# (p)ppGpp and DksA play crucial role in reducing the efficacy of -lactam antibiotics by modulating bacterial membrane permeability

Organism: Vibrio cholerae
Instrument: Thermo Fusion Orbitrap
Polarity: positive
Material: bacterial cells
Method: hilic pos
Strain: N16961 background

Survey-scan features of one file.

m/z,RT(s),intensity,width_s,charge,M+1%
803.7374,259,9.0e3,43,-,-
571.5308,259,8.4e3,48,-,-
349.7332,259,8.4e3,51,-,-
86.0602,259,6.1e3,41,-,-
197.8733,259,5.9e3,35,-,-
218.1540,259,5.7e3,51,-,-
357.2403,259,5.7e3,28,-,-
515.5698,259,5.3e3,25,-,-
481.6245,259,5.3e3,20,-,-
139.9147,261,3.8e4,60,-,-
264.7554,261,3.7e4,59,-,-
412.6206,261,3.4e4,55,-,-
202.1438,261,2.4e4,23,-,-
446.2386,261,1.8e4,81,-,-
365.7072,261,1.3e4,48,-,-
304.7427,261,1.3e4,50,-,-
170.0964,261,1.0e4,211,-,-
419.6711,261,1.0e4,55,-,-
376.6782,261,9.2e3,51,-,-
207.1591,261,7.9e3,67,-,-
564.4805,261,7.3e3,48,-,-
382.6699,261,6.5e3,39,-,-
890.4128,261,6.3e3,28,-,-
394.6493,263,3.8e4,53,-,-
244.7869,263,3.6e4,60,-,-
470.5792,263,3.3e4,55,-,-
396.6466,263,3.3e4,55,-,-
96.9219,263,2.8e4,64,-,-
408.6261,263,2.3e4,55,-,-
363.7097,263,2.3e4,55,-,-
544.5117,263,2.2e4,51,-,-
345.7385,263,1.6e4,53,-,-
819.7111,263,1.4e4,44,-,-
796.7846,263,1.4e4,48,-,-
482.5587,263,1.3e4,50,-,-
528.5378,263,1.1e4,48,-,-
842.6375,263,1.1e4,41,-,-
98.9190,263,1.1e4,60,-,-
263.1391,263,9.5e3,11,-,-
587.5051,263,8.1e3,44,-,-
585.5077,263,7.4e3,46,-,-
416.6156,263,7.2e3,44,-,-
221.1384,263,7.0e3,78,-,-
647.4615,263,5.9e3,20,-,-
848.5546,263,5.7e3,11,-,-
913.3397,263,5.5e3,25,-,-
200.1838,263,5.4e3,57,-,-
338.6880,264,4.8e4,60,-,-
410.6233,264,4.1e4,53,-,-
468.5820,264,3.3e4,59,-,-
347.7358,264,1.8e4,53,-,-
560.4857,264,1.7e4,50,-,-
215.8446,264,1.0e4,59,-,-
342.0867,264,8.7e3,14,-,-
291.7748,264,8.6e3,55,-,-
604.4678,264,7.9e3,44,-,-
540.5173,264,7.8e3,44,-,-
548.5065,264,7.8e3,43,-,-
556.2753,264,6.8e3,69,-,-
329.1726,264,6.2e3,12,-,-
108.0809,264,5.9e3,16,-,-
754.9258,264,5.8e3,16,-,-
400.6415,264,5.4e3,11,-,-
287.7798,266,2.8e4,60,-,-
235.1540,266,2.7e4,356,-,-
542.5144,266,1.9e4,48,-,-
546.5090,266,1.4e4,55,-,-
511.5751,266,1.2e4,50,-,-
505.1835,266,1.0e4,96,-,-
692.3769,266,9.3e3,30,-,-
480.2805,266,8.1e3,83,-,-
696.3717,266,7.7e3,27,-,-
994.0999,266,6.3e3,18,-,-
389.0951,266,6.2e3,53,-,-
136.0757,266,5.8e3,25,-,-
556.4913,266,5.7e3,25,-,-
133.0860,266,5.7e3,48,-,-
499.5957,266,5.4e3,46,-,-
402.2124,268,1.9e4,21,-,-
378.6753,268,1.6e4,53,-,-
454.6051,268,1.5e4,51,-,-
466.5846,268,1.5e4,57,-,-
282.2217,268,1.2e4,349,-,-
435.6451,268,1.0e4,57,-,-
636.4159,268,9.3e3,55,-,-
334.3034,268,8.1e3,62,-,-
468.0087,268,6.1e3,14,-,-
374.2286,268,5.4e3,11,-,-
562.4831,270,1.4e4,44,-,-
357.1235,270,1.3e4,20,-,-
600.4729,270,6.1e3,30,-,-
395.0795,272,9.0e3,18,-,-
436.6342,272,6.7e3,27,-,-
522.5975,272,5.3e3,32,-,-
83.0605,273,2.7e4,283,-,-
299.9567,273,1.0e4,23,-,-
224.0778,273,9.8e3,16,-,-
364.0654,273,8.4e3,16,-,-
539.8095,273,8.1e3,12,-,-
360.2130,273,7.1e3,12,-,-
768.3066,273,6.3e3,23,-,-
194.9456,273,6.2e3,7,-,-
333.9857,275,5.1e4,20,1,10
433.2416,275,3.7e4,11,-,-
460.2696,275,1.5e4,20,-,-
456.6026,275,1.1e4,55,-,-
474.5740,275,9.5e3,55,-,-
694.3742,275,9.2e3,41,-,-
543.8041,275,7.9e3,16,-,-
179.0638,275,7.3e3,11,-,-
493.6038,275,6.8e3,51,-,-
293.1748,275,6.7e3,66,-,-
638.4132,275,6.7e3,32,-,-
394.0761,277,6.1e4,18,-,-
180.1019,277,4.1e4,20,1,14
241.9980,277,3.2e4,25,-,-
318.0118,277,2.9e4,18,-,-
103.0543,277,1.7e4,25,-,-
206.0668,277,1.5e4,340,-,-
558.4886,277,1.3e4,50,-,-
721.5069,277,1.2e4,37,1,63
555.7837,277,1.0e4,12,-,-
633.7106,277,8.9e3,14,-,-
373.8893,277,8.2e3,23,-,-
676.4029,277,7.2e3,32,-,-
508.8700,277,7.1e3,12,-,-
701.4097,277,6.9e3,50,-,-
632.4212,277,6.8e3,46,-,-
317.9282,277,6.6e3,16,-,-
449.9031,277,6.3e3,14,-,-
418.9633,277,5.9e3,9,-,-
451.9001,277,5.7e3,11,-,-
389.8633,277,5.5e3,20,-,-
244.0792,279,6.0e4,18,-,-
222.0972,279,4.8e4,18,-,-
407.9183,279,4.1e4,18,-,-
409.9156,279,3.5e4,18,-,-
483.8482,279,2.5e4,16,-,-
481.8509,279,2.4e4,18,-,-
186.0761,279,2.1e4,18,-,-
472.5765,279,1.8e4,57,-,-
488.5506,279,1.7e4,57,-,-
219.1340,279,1.5e4,20,-,-
541.8067,279,1.4e4,18,-,-
315.9306,279,1.4e4,23,-,-
485.8456,279,1.3e4,18,-,-
620.4416,279,1.2e4,44,-,-
118.0652,279,1.2e4,25,-,-
320.0090,279,1.1e4,16,-,-
226.0241,279,1.0e4,20,-,-
634.4184,279,9.8e3,43,-,-
615.7395,279,9.7e3,16,-,-
631.7133,279,9.5e3,16,-,-
290.1711,279,9.4e3,27,-,-
559.7781,279,8.9e3,16,-,-
469.8715,279,8.9e3,14,-,-
378.1021,279,7.4e3,12,-,-
112.0758,279,6.6e3,78,-,-
839.2890,279,6.0e3,11,-,-
391.9444,280,1.8e4,18,-,-
467.8743,280,1.7e4,18,-,-
557.7807,280,1.6e4,18,-,-
465.8770,280,1.5e4,18,-,-
618.4444,280,1.5e4,44,-,-
393.9416,280,1.4e4,18,-,-
138.0550,280,1.2e4,21,-,-
602.4706,280,1.0e4,48,-,-
411.9131,280,9.9e3,16,-,-
391.8606,280,8.2e3,9,-,-
149.0597,280,7.9e3,21,-,-
707.6429,280,7.5e3,12,-,-
337.3143,280,7.4e3,244,-,-
375.8867,280,7.2e3,20,-,-
361.0047,280,7.1e3,11,-,-
133.0990,280,7.1e3,28,-,-
434.9374,280,7.0e3,14,-,-
210.0118,280,6.5e3,11,-,-
629.7162,280,6.4e3,9,-,-
708.3509,280,6.4e3,23,-,-
690.3797,280,6.2e3,39,-,-
691.6692,280,6.0e3,11,-,-
168.0656,280,5.9e3,12,-,-
613.7420,280,5.5e3,14,-,-
262.1802,280,5.5e3,34,-,-
136.1122,282,6.7e4,11,-,-
617.7368,282,1.1e4,16,-,-
616.4472,282,8.7e3,50,-,-
678.4003,282,8.1e3,34,-,-
94.9297,282,7.9e3,62,-,-
246.1449,282,7.2e3,23,-,-
299.0541,282,7.1e3,85,-,-
553.3691,282,5.9e3,48,-,-
222.1125,282,5.4e3,34,-,-
188.0706,284,4.8e4,20,-,-
192.0397,284,1.3e4,18,-,-
125.1074,284,1.0e4,39,-,-
286.1762,284,6.4e3,27,-,-
176.8753,284,5.7e3,27,-,-
159.0917,286,4.2e4,20,-,-
208.0137,286,3.7e4,18,-,-
